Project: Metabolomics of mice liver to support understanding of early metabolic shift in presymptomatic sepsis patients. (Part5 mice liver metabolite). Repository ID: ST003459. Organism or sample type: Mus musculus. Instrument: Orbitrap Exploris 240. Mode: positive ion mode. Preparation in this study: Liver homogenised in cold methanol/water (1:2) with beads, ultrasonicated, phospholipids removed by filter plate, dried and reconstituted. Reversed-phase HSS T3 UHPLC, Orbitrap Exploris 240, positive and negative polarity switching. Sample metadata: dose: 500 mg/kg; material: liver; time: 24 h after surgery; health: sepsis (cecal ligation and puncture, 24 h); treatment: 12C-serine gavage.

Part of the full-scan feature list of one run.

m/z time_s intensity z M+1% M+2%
616.177 485 5.8e5 - - -
254.211 485 4.6e5 - - -
620.364 485 3.9e5 - - -
271.188 485 3.1e5 - - -
222.113 485 1.7e5 - - -
117.091 485 1.5e5 - - -
258.279 486 2.6e5 - - -
450.825 486 1.8e5 - - -
230.248 487 7.9e5 - - -
214.253 487 5.3e5 - - -
381.298 487 4.6e5 - - -
225.127 487 2.6e5 - - -
413.267 487 1.3e5 - - -
267.157 487 1.1e5 - - -
331.217 487 3.3e5 - - -
283.188 487 2.8e5 - - -
194.115 487 2.2e5 - - -
377.301 487 1.9e5 - - -
85.065 487 1.4e5 - - -
153.091 487 1.3e5 - - -
251.163 487 1.2e5 - - -
141.091 487 1.2e5 - - -
368.425 487 8.7e4 - - -
129.055 488 8.3e5 - - -
189.112 488 7.0e5 - - -
143.070 488 4.5e5 - - -
253.180 488 4.3e5 - - -
706.329 488 4.2e5 - - -
430.347 488 3.5e5 - - -
111.044 488 3.0e5 - - -
226.217 488 1.8e5 - - -
175.148 488 1.4e5 - - -
151.112 488 1.1e5 - - -
332.251 488 8.7e4 - - -
249.146 489 7.7e5 - - -
135.117 489 3.8e5 - - -
177.127 489 3.7e5 - - -
153.127 489 3.1e5 - - -
200.237 489 2.7e5 - - -
219.174 489 2.5e5 - - -
149.132 489 2.3e5 - - -
185.154 489 1.3e5 - - -
121.101 489 1.2e5 - - -
91.054 489 1.2e5 - - -
197.190 489 1.1e5 - - -
176.972 489 9.3e4 - - -
277.180 489 9.6e5 - - -
310.235 489 7.2e5 - - -
294.206 489 3.8e5 - - -
253.141 489 3.6e5 - - -
149.060 489 2.6e5 - - -
239.201 489 2.4e5 - - -
195.102 489 1.3e5 - - -
113.096 489 1.3e5 - - -
97.101 489 1.0e5 - - -
83.060 490 1.4e5 - - -
233.190 490 1.1e5 - - -
387.193 491 3.7e5 - - -
182.009 491 2.5e5 - - -
295.226 491 1.1e5 - - -
282.883 491 8.0e4 - - -
228.232 492 1.2e5 - - -
311.128 493 5.7e5 - - -
223.075 493 3.3e5 - - -
252.172 493 3.3e5 - - -
363.100 493 2.2e5 - - -
217.162 493 2.1e5 - - -
215.093 493 1.1e5 - - -
247.227 493 1.0e5 - - -
267.268 493 8.9e4 - - -
135.080 493 4.8e5 - - -
230.248 493 4.3e5 - - -
356.186 493 2.1e5 - - -
358.222 493 2.0e5 - - -
120.102 493 1.2e5 - - -
129.054 493 1.2e5 - - -
237.079 494 1.3e5 - - -
163.112 494 8.3e4 - - -
177.055 495 7.2e5 - - -
251.128 495 4.5e5 - - -
163.039 495 4.1e5 - - -
129.127 495 3.4e5 - - -
217.144 495 2.5e5 - - -
203.143 495 1.9e5 - - -
177.993 495 1.1e5 - - -
111.117 495 9.3e5 - - -
239.162 495 9.1e5 - - -
304.300 495 7.0e5 - - -
263.081 495 4.3e5 - - -
602.378 495 3.8e5 - - -
342.170 495 2.4e5 - - -
229.143 496 6.0e5 - - -
135.117 496 4.2e5 - - -
343.209 496 2.5e5 - - -
91.054 496 9.4e4 - - -
123.055 496 8.3e4 - - -
315.093 497 1.0e6 - - -
337.075 497 9.8e5 - - -
447.283 497 7.6e5 - - -
299.062 497 7.0e5 - - -
224.062 497 6.3e5 - - -
332.120 497 5.9e5 - - -
469.798 497 5.5e5 - - -
225.061 497 5.1e5 - - -
430.888 497 5.1e5 - - -
298.082 497 4.2e5 - - -
432.885 497 4.0e5 - - -
299.079 497 3.3e5 - - -
428.891 497 3.0e5 - - -
136.022 497 1.4e5 - - -
298.877 497 1.2e5 - - -
200.173 497 1.1e5 - - -
485.811 497 7.6e5 - - -
268.227 497 6.5e5 - - -
744.454 497 5.6e5 1 37 -
288.253 497 3.8e5 - - -
290.209 497 2.4e5 - - -
267.925 497 1.5e5 - - -
97.065 497 1.2e5 - - -
656.401 498 4.7e5 - - -
243.195 498 2.3e5 - - -
217.068 498 1.2e5 - - -
141.091 498 1.2e5 - - -
263.889 498 1.1e5 - - -
253.216 498 1.1e5 - - -
325.201 499 6.1e5 - - -
711.440 499 2.9e5 2 93 -
301.141 499 1.4e5 - - -
131.961 499 1.2e5 - - -
211.133 499 9.1e4 - - -
667.414 499 9.4e5 2 84 -
297.204 499 5.8e5 - - -
689.427 499 5.3e5 2 79 -
185.154 499 4.3e5 - - -
167.143 499 4.3e5 - - -
337.271 499 3.7e5 - - -
267.157 499 2.3e5 - - -
149.132 499 2.0e5 - - -
315.289 499 1.3e5 - - -
678.338 499 1.0e5 - - -
698.264 500 2.7e5 - - -
726.022 500 1.6e5 - - -
102.091 500 1.3e5 - - -
413.266 500 1.1e5 - - -
88.112 500 1.0e5 - - -
249.183 500 9.5e5 - - -
209.190 500 9.4e5 - - -
191.179 500 8.9e5 - - -
153.127 500 2.9e5 - - -
121.101 500 1.4e5 - - -
107.086 500 1.4e5 - - -
244.227 500 1.4e5 - - -
269.248 500 1.4e5 - - -
117.091 500 1.2e5 - - -
100.112 500 1.2e5 - - -
310.201 501 7.0e5 - - -
682.290 501 5.6e5 1 30 -
964.583 501 2.7e5 - - -
237.185 501 2.5e5 - - -
307.248 501 2.1e5 - - -
183.174 501 1.5e5 - - -
332.160 501 1.4e5 - - -
236.072 501 1.3e5 - - -
444.807 501 1.2e5 - - -
244.191 501 9.0e4 - - -
876.532 502 7.8e5 1 50 -
920.558 502 5.3e5 1 60 -
221.117 502 4.6e5 - - -
211.169 502 4.0e5 - - -
272.258 502 3.6e5 - - -
438.769 502 2.4e5 - - -
277.180 502 2.3e5 - - -
344.228 502 1.7e5 - - -
295.226 502 1.3e5 - - -
123.092 502 1.3e5 - - -
725.520 502 1.3e5 - - -
228.232 502 1.1e5 - - -
179.107 502 1.0e5 - - -
299.258 502 1.0e5 - - -
128.107 502 9.8e4 - - -
175.096 502 8.1e5 - - -
403.256 502 7.3e5 2 54 -
101.023 502 5.2e5 - - -
119.034 502 3.9e5 - - -
269.173 502 3.8e5 - - -
392.243 502 2.5e5 - - -
460.781 502 2.4e5 - - -
115.039 502 2.0e5 - - -
172.153 502 1.3e5 - - -
332.860 502 9.1e4 - - -
524.322 503 1.0e6 1 30 -
480.296 503 5.8e5 1 26 -
436.269 503 3.9e5 - - -
226.141 504 1.5e5 - - -
120.102 504 1.0e5 - - -
280.162 504 9.3e4 - - -
125.096 504 9.2e4 - - -
367.257 504 4.1e5 - - -
278.888 504 1.3e5 - - -
476.307 504 9.5e4 - - -
